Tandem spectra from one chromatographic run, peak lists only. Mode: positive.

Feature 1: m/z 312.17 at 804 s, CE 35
114.15 (5), 180.20 (3), 194.22 (3), 196.17 (63), 197.16 (28), 224.25 (9), 225.28 (9), 248.24 (2), 252.24 (100), 253.25 (84), 267.04 (5), 270.96 (5), 277.75 (2), 284.16 (16), 293.70 (7), 295.24 (3), 296.24 (4), 297.03 (6), 302.92 (5), 304.11 (2)

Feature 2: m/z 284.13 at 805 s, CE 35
87.02 (3), 105.01 (13), 106.04 (3), 163.99 (7), 181.06 (4), 204.86 (2), 223.03 (3), 225.14 (3), 239.32 (3), 240.11 (3), 243.28 (3), 244.07 (6), 266.42 (6), 267.32 (55), 268.00 (100), 269.10 (4)

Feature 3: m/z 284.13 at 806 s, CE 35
105.11 (10), 134.16 (2), 163.00 (4), 180.15 (3), 265.12 (9), 266.78 (100), 267.91 (5)

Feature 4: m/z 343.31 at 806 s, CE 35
100.09 (6), 101.19 (4), 168.05 (3), 182.16 (4), 196.09 (4), 197.22 (4), 212.28 (6), 213.25 (4), 214.16 (3), 227.32 (21), 228.24 (45), 255.45 (17), 256.31 (28), 267.31 (3), 268.18 (9), 284.31 (27), 285.30 (100), 326.12 (6)

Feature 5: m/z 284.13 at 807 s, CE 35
105.05 (11), 106.08 (5), 164.07 (3), 181.06 (5), 197.01 (3), 223.04 (3), 239.09 (3), 243.33 (2), 243.97 (5), 266.48 (5), 267.21 (38), 267.92 (100), 269.00 (5), 275.92 (2)

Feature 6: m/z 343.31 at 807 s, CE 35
100.14 (9), 112.12 (2), 196.11 (4), 211.16 (4), 212.29 (4), 213.16 (4), 227.25 (54), 255.28 (41), 267.20 (9), 284.26 (100), 325.05 (5)

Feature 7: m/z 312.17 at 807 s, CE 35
114.17 (13), 181.32 (5), 193.62 (3), 196.17 (68), 197.25 (28), 224.17 (11), 225.34 (9), 248.17 (7), 252.34 (100), 253.26 (81), 266.10 (7), 267.10 (21), 270.98 (16), 276.19 (7), 277.03 (10), 284.04 (45), 294.01 (16), 294.98 (14), 296.19 (10), 297.11 (20), 303.05 (12), 311.96 (3)

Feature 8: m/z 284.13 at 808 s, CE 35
104.98 (14), 134.24 (3), 163.04 (5), 180.16 (4), 211.17 (2), 238.07 (3), 239.08 (3), 243.08 (3), 247.24 (2), 265.21 (13), 266.24 (25), 266.92 (100), 267.99 (6)

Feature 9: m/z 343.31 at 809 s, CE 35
100.17 (7), 101.14 (3), 168.30 (2), 169.24 (2), 182.19 (3), 195.94 (5), 197.17 (4), 211.27 (3), 212.27 (5), 213.23 (5), 214.24 (4), 227.24 (22), 228.25 (54), 255.31 (16), 256.21 (34), 267.18 (6), 268.33 (9), 284.44 (44), 285.27 (100), 303.01 (2), 326.01 (5)

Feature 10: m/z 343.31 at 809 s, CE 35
100.17 (9), 141.15 (2), 168.14 (2), 196.15 (6), 211.24 (3), 212.33 (4), 213.23 (3), 227.26 (57), 228.05 (2), 255.14 (42), 266.59 (3), 267.40 (8), 284.26 (100), 325.12 (4)

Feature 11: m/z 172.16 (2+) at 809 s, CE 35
55.00 (3), 131.02 (2), 142.65 (12), 163.82 (100), 227.23 (2), 255.20 (11), 272.26 (11), 273.39 (3)

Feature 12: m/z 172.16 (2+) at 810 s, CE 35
54.98 (2), 131.91 (12), 142.89 (14), 163.95 (100), 164.73 (8), 255.15 (7), 256.21 (5), 272.25 (7), 273.36 (6)

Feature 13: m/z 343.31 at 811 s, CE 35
100.21 (10), 101.19 (3), 141.07 (3), 168.02 (4), 196.16 (6), 197.07 (4), 211.30 (4), 212.26 (7), 213.33 (5), 214.19 (3), 227.28 (66), 228.30 (43), 255.14 (36), 256.28 (28), 266.67 (3), 267.38 (8), 268.24 (6), 284.25 (100), 285.27 (66), 297.08 (4), 325.05 (8), 326.06 (7)

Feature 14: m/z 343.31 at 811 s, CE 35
100.18 (8), 101.17 (4), 141.18 (2), 167.95 (2), 196.15 (5), 197.11 (3), 211.31 (2), 212.30 (6), 213.29 (6), 214.29 (3), 227.24 (26), 228.29 (51), 255.17 (15), 256.20 (37), 267.19 (6), 268.23 (11), 284.40 (40), 285.28 (100), 303.04 (4), 326.11 (6)

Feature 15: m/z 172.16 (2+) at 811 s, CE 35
55.09 (3), 132.08 (14), 142.91 (15), 163.97 (100), 164.76 (8), 255.23 (6), 256.20 (5), 272.26 (8), 273.33 (6)

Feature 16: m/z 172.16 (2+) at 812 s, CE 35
55.00 (2), 89.15 (2), 130.96 (3), 142.78 (13), 163.81 (100), 255.17 (8), 272.24 (11), 273.37 (2)

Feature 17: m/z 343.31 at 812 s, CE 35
100.22 (4), 101.20 (6), 196.42 (3), 197.29 (6), 213.25 (5), 214.33 (8), 227.29 (8), 228.31 (22), 229.29 (35), 255.05 (4), 256.08 (17), 257.19 (37), 268.40 (3), 269.28 (12), 282.34 (3), 284.16 (3), 285.27 (35), 286.24 (100), 299.03 (5), 303.92 (5), 327.01 (15), 328.07 (2)

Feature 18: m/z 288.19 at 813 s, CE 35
114.11 (100), 115.15 (27), 246.33 (2), 246.96 (3), 269.04 (2), 270.00 (3), 271.04 (6)

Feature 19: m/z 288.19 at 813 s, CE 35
114.08 (88), 115.15 (100), 171.16 (4), 248.03 (3), 271.03 (12), 272.09 (4), 273.05 (3)

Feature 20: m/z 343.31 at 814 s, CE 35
100.14 (7), 196.18 (4), 211.24 (3), 212.35 (4), 213.23 (3), 227.31 (38), 228.22 (6), 255.24 (25), 267.33 (5), 284.22 (100), 302.07 (3), 325.01 (13), 325.96 (5), 334.47 (5)

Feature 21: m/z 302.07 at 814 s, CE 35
122.12 (100), 181.03 (22), 210.01 (3), 238.27 (2), 256.07 (3), 260.84 (12), 278.75 (4), 281.73 (2), 284.13 (9), 286.07 (4), 293.50 (2)

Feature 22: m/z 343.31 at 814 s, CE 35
100.21 (5), 101.19 (4), 196.10 (4), 212.22 (3), 213.26 (3), 214.24 (2), 227.24 (11), 228.24 (37), 229.25 (6), 255.17 (9), 256.24 (31), 257.21 (3), 267.29 (3), 268.32 (6), 280.82 (3), 284.23 (25), 285.26 (100), 298.23 (2), 303.09 (5), 325.98 (10), 326.93 (3)

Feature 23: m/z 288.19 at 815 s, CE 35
114.14 (100), 115.18 (24), 246.94 (4), 270.17 (3), 271.07 (7)

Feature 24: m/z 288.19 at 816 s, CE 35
114.17 (92), 115.18 (100), 171.27 (6), 242.95 (3), 247.94 (2), 271.10 (12), 272.15 (5), 272.98 (3)

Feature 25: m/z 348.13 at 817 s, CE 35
123.06 (15), 151.01 (21), 169.04 (100), 180.04 (9), 186.03 (8), 230.38 (2), 231.38 (3), 235.05 (3), 259.22 (3), 287.25 (3), 288.25 (8), 289.26 (3), 295.09 (3), 306.87 (2), 330.09 (7), 330.84 (6)

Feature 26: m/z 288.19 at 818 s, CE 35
114.10 (100), 115.16 (25), 243.10 (2), 246.92 (3), 270.08 (2), 271.06 (5)

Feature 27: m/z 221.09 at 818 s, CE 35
175.10 (41), 203.14 (100), 204.15 (2)

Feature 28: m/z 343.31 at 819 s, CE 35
100.13 (6), 196.16 (4), 211.19 (3), 212.26 (4), 213.26 (3), 227.31 (43), 228.30 (6), 255.17 (34), 256.28 (3), 267.25 (6), 284.27 (100), 325.02 (5)

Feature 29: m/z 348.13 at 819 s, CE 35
123.10 (16), 151.16 (22), 169.05 (100), 180.09 (11), 186.06 (9), 230.19 (6), 231.31 (4), 235.07 (3), 258.27 (4), 259.21 (5), 286.20 (3), 287.36 (7), 288.34 (13), 289.35 (4), 306.86 (3), 330.14 (6), 330.85 (6)

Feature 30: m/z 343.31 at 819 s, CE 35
100.09 (6), 101.22 (4), 196.17 (3), 197.24 (3), 212.36 (5), 213.17 (4), 214.22 (2), 227.35 (25), 228.26 (45), 229.21 (6), 255.25 (14), 256.16 (33), 257.29 (3), 267.37 (5), 268.35 (7), 284.25 (37), 285.29 (100), 326.12 (4)

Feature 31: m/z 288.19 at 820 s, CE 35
114.11 (100), 115.14 (24), 246.89 (2), 271.13 (3)

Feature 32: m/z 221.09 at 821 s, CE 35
175.10 (38), 203.11 (100), 204.11 (2)

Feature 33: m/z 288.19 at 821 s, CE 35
114.13 (96), 115.16 (100), 171.23 (3), 271.09 (6), 272.24 (4)

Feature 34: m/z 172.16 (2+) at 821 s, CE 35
55.07 (2), 72.09 (2), 131.93 (14), 142.92 (14), 163.96 (100), 164.69 (8), 255.19 (7), 256.20 (4), 272.28 (8), 273.31 (6)

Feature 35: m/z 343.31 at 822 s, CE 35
100.19 (5), 168.12 (2), 196.05 (4), 212.25 (4), 227.23 (34), 228.28 (11), 241.37 (2), 255.15 (23), 256.35 (4), 267.34 (6), 269.24 (3), 284.27 (100), 325.09 (8)

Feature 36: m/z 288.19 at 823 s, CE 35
114.12 (100), 115.12 (25), 246.97 (4), 271.04 (5)

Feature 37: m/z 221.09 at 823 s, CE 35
175.09 (39), 203.11 (100), 204.15 (2)

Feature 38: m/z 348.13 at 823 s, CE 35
123.16 (16), 151.09 (22), 169.09 (100), 180.13 (10), 186.07 (8), 235.11 (3), 288.39 (2), 295.16 (2), 330.15 (4), 331.04 (4)

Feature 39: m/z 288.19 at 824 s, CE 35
114.10 (85), 115.13 (100), 171.20 (8), 246.96 (2), 247.89 (3), 271.06 (14), 272.23 (4), 273.11 (3)

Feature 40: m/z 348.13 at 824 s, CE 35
123.00 (18), 124.09 (11), 151.02 (25), 152.11 (21), 169.04 (100), 170.02 (92), 180.14 (12), 181.11 (9), 186.06 (8), 187.06 (7), 236.08 (4), 260.13 (2), 289.20 (3), 296.09 (3), 303.04 (3), 330.92 (7), 331.82 (12)

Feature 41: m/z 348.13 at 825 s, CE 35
123.07 (16), 124.13 (3), 151.08 (24), 152.07 (5), 169.07 (100), 170.05 (15), 180.11 (11), 186.02 (9), 187.16 (2), 235.14 (2), 329.12 (2), 330.13 (3), 330.91 (6)

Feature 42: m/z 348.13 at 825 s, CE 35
123.10 (20), 124.15 (12), 151.11 (25), 152.13 (23), 169.05 (100), 169.98 (88), 180.07 (12), 181.18 (10), 186.00 (8), 187.10 (9), 236.02 (3), 259.92 (3), 278.06 (2), 289.41 (3), 296.03 (4), 303.21 (4), 307.89 (3), 330.97 (12), 331.66 (12)

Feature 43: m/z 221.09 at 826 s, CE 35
165.05 (2), 175.08 (37), 176.95 (5), 193.01 (2), 203.10 (100), 204.17 (3)

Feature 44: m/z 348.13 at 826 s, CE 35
123.11 (6), 124.12 (8), 125.12 (6), 151.20 (7), 152.11 (13), 153.08 (7), 169.11 (35), 170.14 (59), 171.07 (33), 175.10 (3), 180.15 (4), 181.17 (6), 182.20 (4), 185.96 (3), 187.08 (5), 188.20 (5), 221.20 (32), 304.21 (3), 332.19 (100), 333.06 (4)

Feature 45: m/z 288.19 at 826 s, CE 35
114.15 (100), 246.99 (16), 270.09 (6), 271.14 (7)

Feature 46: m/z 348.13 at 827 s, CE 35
123.05 (17), 124.17 (3), 151.14 (23), 152.17 (3), 169.03 (100), 170.15 (15), 180.08 (10), 186.06 (8), 235.15 (3), 275.93 (2), 287.35 (2), 303.15 (3), 306.97 (5), 329.03 (5), 330.03 (6), 330.94 (9)

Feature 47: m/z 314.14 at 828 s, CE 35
135.10 (32), 269.25 (2), 272.89 (6), 285.96 (4), 295.65 (12), 296.73 (100)

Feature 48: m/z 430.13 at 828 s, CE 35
136.11 (10), 147.11 (5), 165.09 (25), 166.15 (4), 182.09 (100), 224.13 (13), 267.16 (5), 268.26 (7), 271.97 (6), 326.14 (2), 344.11 (9), 350.24 (6), 368.24 (6), 376.24 (3), 384.10 (16), 394.17 (18), 412.18 (43)

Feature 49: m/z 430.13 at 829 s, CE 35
136.06 (8), 137.16 (6), 147.17 (6), 148.15 (5), 165.06 (24), 166.13 (19), 182.10 (100), 183.18 (69), 224.14 (12), 225.15 (10), 269.30 (7), 273.00 (8), 333.25 (6), 344.58 (5), 345.25 (9), 351.23 (11), 369.24 (11), 384.50 (5), 385.20 (24), 395.15 (35), 412.60 (8), 413.22 (58)

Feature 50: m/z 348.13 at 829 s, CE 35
123.07 (12), 124.01 (13), 151.09 (21), 152.15 (16), 169.06 (100), 170.04 (95), 180.13 (11), 181.17 (7), 186.02 (14), 187.13 (9), 235.98 (3), 242.46 (4), 288.31 (5), 289.32 (6), 296.17 (3), 303.10 (17), 304.36 (8), 305.25 (4), 307.93 (10), 330.54 (6), 331.21 (29), 332.00 (9)

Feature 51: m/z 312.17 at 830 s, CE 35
135.09 (49), 251.13 (2), 272.23 (3), 272.94 (4), 295.12 (5), 296.04 (20), 296.85 (100), 298.01 (3)

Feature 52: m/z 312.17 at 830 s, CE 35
134.96 (26), 136.03 (25), 273.92 (6), 296.65 (10), 297.29 (29), 297.90 (100)

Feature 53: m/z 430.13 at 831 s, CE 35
136.13 (10), 147.16 (6), 165.13 (27), 166.00 (3), 182.14 (100), 224.27 (8), 267.11 (13), 268.28 (14), 271.96 (5), 344.16 (8), 350.15 (7), 366.22 (3), 368.24 (6), 384.23 (18), 386.25 (2), 394.28 (20), 412.18 (46)

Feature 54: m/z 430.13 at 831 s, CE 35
136.20 (11), 137.12 (5), 147.13 (6), 165.19 (18), 166.14 (15), 182.06 (100), 183.10 (54), 225.15 (11), 267.45 (9), 268.24 (14), 269.27 (19), 272.91 (5), 343.15 (7), 344.23 (6), 345.15 (10), 351.15 (7), 367.24 (4), 369.21 (8), 385.21 (27), 395.14 (40), 395.99 (4), 413.05 (84)

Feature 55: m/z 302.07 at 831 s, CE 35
122.03 (100), 181.03 (16), 258.25 (2), 260.94 (7), 278.87 (2), 284.06 (4)

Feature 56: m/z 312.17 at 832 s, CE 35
134.98 (48), 180.01 (2), 269.06 (3), 271.83 (3), 272.91 (6), 278.13 (2), 295.21 (5), 296.14 (24), 296.89 (100), 298.04 (5)

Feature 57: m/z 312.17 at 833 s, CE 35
135.05 (23), 136.02 (15), 273.32 (4), 274.00 (5), 291.76 (2), 296.92 (15), 297.75 (100), 306.39 (2)

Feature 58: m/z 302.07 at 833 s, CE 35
105.04 (2), 122.07 (100), 181.10 (12), 260.81 (5), 283.89 (3)

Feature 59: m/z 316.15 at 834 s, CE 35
135.07 (20), 136.05 (20), 137.04 (9), 153.34 (2), 200.28 (3), 218.22 (4), 219.70 (3), 227.44 (4), 245.93 (3), 253.08 (6), 257.48 (4), 271.12 (3), 272.10 (3), 275.03 (21), 278.85 (3), 281.11 (2), 288.11 (10), 298.21 (74), 299.01 (100), 300.13 (3), 306.93 (10), 316.24 (2)

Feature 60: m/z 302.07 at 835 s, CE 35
122.04 (100), 123.03 (11), 181.06 (15), 257.06 (4), 260.97 (4), 283.20 (4), 284.06 (3), 285.10 (5), 287.03 (4)

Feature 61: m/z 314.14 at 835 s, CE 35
130.18 (2), 134.50 (2), 135.11 (37), 204.10 (2), 248.47 (3), 249.42 (5), 250.99 (4), 268.99 (7), 271.70 (3), 272.83 (18), 282.14 (3), 286.07 (9), 290.70 (4), 296.00 (42), 296.84 (100), 299.11 (3), 304.87 (4), 305.72 (3)

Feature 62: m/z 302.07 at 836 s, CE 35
122.05 (77), 123.14 (100), 181.04 (17), 182.16 (12), 185.20 (2), 240.20 (2), 257.14 (8), 259.12 (4), 261.92 (14), 272.99 (4), 275.01 (3), 285.06 (19), 286.20 (8), 287.13 (22), 294.30 (2)

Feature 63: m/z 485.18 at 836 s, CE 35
177.06 (4), 194.18 (13), 323.13 (100), 467.32 (4)

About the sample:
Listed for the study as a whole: Physcomitrium patens, blank sample
Instrument: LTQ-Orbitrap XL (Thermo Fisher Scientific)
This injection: tissue: gametophore; treatment: 14C treatment; strain: Gransden
Dataset: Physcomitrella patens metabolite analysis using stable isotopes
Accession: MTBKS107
